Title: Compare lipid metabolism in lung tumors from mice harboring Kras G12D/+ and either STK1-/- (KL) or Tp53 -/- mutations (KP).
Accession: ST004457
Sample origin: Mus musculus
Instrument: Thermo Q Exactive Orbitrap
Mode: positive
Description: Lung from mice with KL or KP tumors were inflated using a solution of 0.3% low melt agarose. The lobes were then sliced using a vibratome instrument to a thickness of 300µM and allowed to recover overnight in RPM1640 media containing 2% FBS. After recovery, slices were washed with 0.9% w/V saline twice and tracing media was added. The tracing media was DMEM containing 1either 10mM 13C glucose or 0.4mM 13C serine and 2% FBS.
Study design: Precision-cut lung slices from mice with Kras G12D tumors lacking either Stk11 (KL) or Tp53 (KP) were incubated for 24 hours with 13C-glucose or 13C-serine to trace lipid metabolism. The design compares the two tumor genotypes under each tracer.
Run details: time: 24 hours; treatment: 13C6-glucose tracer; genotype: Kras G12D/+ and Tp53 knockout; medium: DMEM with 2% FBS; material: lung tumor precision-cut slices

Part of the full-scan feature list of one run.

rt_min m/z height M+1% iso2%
13.49 824.653 5.1e6 57 -
13.49 951.741 4.6e6 - -
13.49 858.812 4.5e6 - -
13.49 819.658 3.7e6 58 -
13.49 855.741 2.9e6 67 -
13.49 836.697 2.6e6 68 -
13.49 782.607 2.4e6 - -
13.49 870.853 2.3e6 - -
13.49 580.601 1.8e6 29 -
13.49 824.704 1.6e6 - -
13.49 950.797 1.1e6 - -
13.49 624.556 1.1e6 - -
13.49 914.849 1.0e6 - -
13.49 527.503 8.3e5 - -
13.50 792.702 4.1e6 - -
13.50 509.493 1.4e6 51 -
13.50 795.708 1.3e6 57 -
13.50 544.530 6.0e5 - -
13.51 786.682 1.3e6 - -
13.52 868.846 2.9e6 - -
13.53 997.805 6.2e6 43 -
13.53 821.665 1.6e6 42 -
13.53 933.810 6.8e5 - -
13.54 800.653 2.5e6 54 -
13.54 797.653 9.2e5 - -
13.54 712.588 9.0e5 - -
13.54 974.750 4.4e6 58 18
13.54 830.708 4.1e6 49 -
13.54 836.728 3.3e6 49 37
13.54 952.744 3.2e6 41 -
13.54 668.655 1.1e6 46 -
13.54 642.579 8.0e5 - -
13.54 643.583 6.3e5 - -
13.54 976.796 6.0e5 - -
13.55 568.529 7.6e5 56 -
13.56 968.719 1.1e6 37 -
13.56 812.696 1.1e6 - -
13.57 861.681 4.6e6 55 23
13.58 833.711 4.0e6 50 17
13.58 800.616 3.3e6 49 19
13.58 878.759 1.9e6 71 -
13.58 650.644 9.0e5 56 -
13.58 579.582 8.4e5 - -
13.59 850.669 1.8e6 49 -
13.59 964.739 6.9e5 86 -
13.60 786.692 9.8e5 - -
13.60 826.685 6.1e5 - -
13.61 804.702 4.2e6 41 29
13.61 798.682 2.7e6 52 -
13.61 647.501 1.9e6 48 -
13.61 919.739 1.1e6 - -
13.61 625.519 6.5e6 43 -
13.61 917.733 4.3e6 - -
13.61 916.729 7.5e5 - -
13.61 780.671 6.6e5 - -
13.62 875.656 2.6e6 - -
13.62 967.715 1.4e6 - -
13.62 862.744 1.2e6 54 -
13.62 652.633 6.5e5 - -
13.63 596.598 6.1e6 32 15
13.63 832.241 4.5e6 64 46
13.63 867.717 4.1e6 55 14
13.63 617.512 3.0e6 39 -
13.63 620.522 2.8e6 28 -
13.63 859.726 2.8e6 51 17
13.63 595.530 2.7e6 29 -
13.63 914.723 2.5e6 - -
13.63 684.569 2.2e6 - -
13.63 610.592 2.1e6 42 -
13.63 864.708 2.0e6 72 -
13.63 598.540 1.9e6 46 -
13.63 844.670 1.8e6 - -
13.63 856.723 1.3e6 73 -
13.63 728.638 1.2e6 59 -
13.63 890.663 1.1e6 - -
13.63 1504.358 8.7e5 - -
13.63 1523.333 8.2e5 - -
13.63 848.615 7.9e5 - -
13.63 627.607 5.8e5 - -
13.64 1314.202 2.8e6 78 38
13.64 1292.220 2.8e6 69 34
13.64 918.736 2.6e6 - -
13.64 705.661 2.0e6 48 -
13.64 848.761 1.3e6 - -
13.64 724.645 9.2e5 56 -
13.64 1501.349 9.1e5 85 -
13.65 666.585 1.6e6 44 -
13.65 813.547 1.1e6 - -
13.65 1002.772 7.1e5 - -
13.65 759.637 6.6e5 - -
13.66 843.667 3.9e6 - -
13.66 632.616 1.7e6 39 -
13.66 915.727 1.3e6 - -
13.66 1524.335 9.7e5 66 -
13.66 1505.361 7.5e5 - -
13.67 640.624 2.5e6 41 -
13.67 884.806 2.2e6 - -
13.67 805.784 1.1e6 - -
13.67 685.572 8.9e5 - -
13.67 891.667 6.3e5 - -
13.68 845.674 3.1e6 57 33
13.68 825.620 1.9e6 40 -
13.68 786.769 8.5e5 - -
13.68 874.632 7.8e5 - -
13.69 876.660 1.4e6 - -
13.69 746.696 1.3e6 - -
13.69 781.702 1.3e6 54 -
13.69 823.728 1.2e6 62 -
13.69 755.727 1.2e6 - -
13.70 823.666 4.1e6 71 21
13.70 570.546 1.1e6 - -
13.70 829.747 5.9e5 - -
13.71 837.682 5.1e6 55 -
13.71 824.616 3.4e6 - -
13.71 930.821 2.9e6 - -
13.71 804.780 2.0e6 - -
13.71 916.679 1.9e6 50 -
13.71 940.854 1.0e6 - -
13.71 761.747 9.2e5 64 102
13.71 778.692 8.5e5 45 -
13.71 827.742 8.1e5 - -
13.71 765.760 7.6e5 - -
13.71 826.739 7.2e5 - -
13.72 623.501 5.6e6 44 -
13.72 689.581 5.0e6 43 13
13.72 740.676 4.7e6 56 28
13.72 951.820 2.4e6 - -
13.72 893.700 2.3e6 70 22
13.72 751.713 1.8e6 66 94
13.72 630.545 1.6e6 37 -
13.72 669.545 1.4e6 41 -
13.72 885.810 1.4e6 41 -
13.72 535.508 1.3e6 - -
13.72 553.519 1.3e6 - -
13.72 831.695 1.0e6 40 -
13.72 914.793 9.6e5 - -
13.72 928.776 8.5e5 71 -
13.72 639.475 7.5e5 - -
13.72 694.537 6.6e5 - -
13.72 919.689 6.5e5 - -
13.73 866.664 2.9e6 - -
13.73 622.613 2.6e6 48 -
13.73 747.700 1.8e6 64 103
13.73 668.561 1.4e6 52 -
13.73 691.527 1.2e6 42 -
13.73 849.682 1.1e6 - -
13.73 757.733 1.1e6 73 92
13.73 941.858 1.1e6 48 64
13.73 756.730 1.0e6 - -
13.73 591.590 8.9e5 - -
13.73 609.524 8.7e5 - -
13.73 629.541 8.1e5 - -
13.73 931.766 6.5e5 - -
13.73 978.845 6.4e5 - -
13.73 741.526 5.8e5 - -
13.74 647.572 1.8e6 45 -
13.74 859.794 1.3e6 31 -
13.74 651.535 9.8e5 62 -
13.74 768.468 6.0e5 - -
13.75 745.693 2.1e6 - -
13.75 608.598 1.9e6 48 -
13.75 654.597 1.2e6 - -
13.75 962.758 7.9e5 - -
13.75 896.637 7.8e5 - -
13.75 660.558 3.2e6 41 -
13.75 628.538 3.2e6 - -
13.75 649.517 3.0e6 41 -
13.75 590.587 2.0e6 - -
13.75 939.852 1.7e6 - -
13.75 772.666 1.5e6 57 -
13.75 750.710 1.2e6 - -
13.75 740.523 9.1e5 - -
13.76 850.632 5.8e6 56 15
13.76 858.791 2.1e6 - -
13.76 935.839 1.9e6 94 -
13.76 867.668 1.5e6 - -
13.76 933.832 1.4e6 - -
13.76 732.591 1.3e6 57 -
13.76 810.682 1.1e6 44 -
13.76 688.621 9.3e5 - -
13.76 775.677 7.7e5 - -
13.77 902.781 1.0e6 53 -
13.77 930.760 1.0e6 - -
13.77 915.795 7.2e5 - -
13.78 826.633 3.7e6 46 -
13.78 931.826 1.7e6 - -
13.79 836.760 1.4e6 26 -
13.80 933.768 1.1e6 - -
13.81 594.546 5.0e6 39 -
13.81 950.818 3.2e6 - -
13.81 808.622 2.2e6 41 -
13.81 1028.790 7.8e5 54 -
13.82 672.629 5.2e6 52 13
13.82 874.653 4.9e6 - -
13.82 835.758 4.4e6 - -
13.82 654.618 3.4e6 46 -
13.82 937.844 1.8e6 71 -
13.82 932.830 1.3e6 - -
13.82 934.835 1.3e6 - -
13.82 523.472 1.2e6 - -
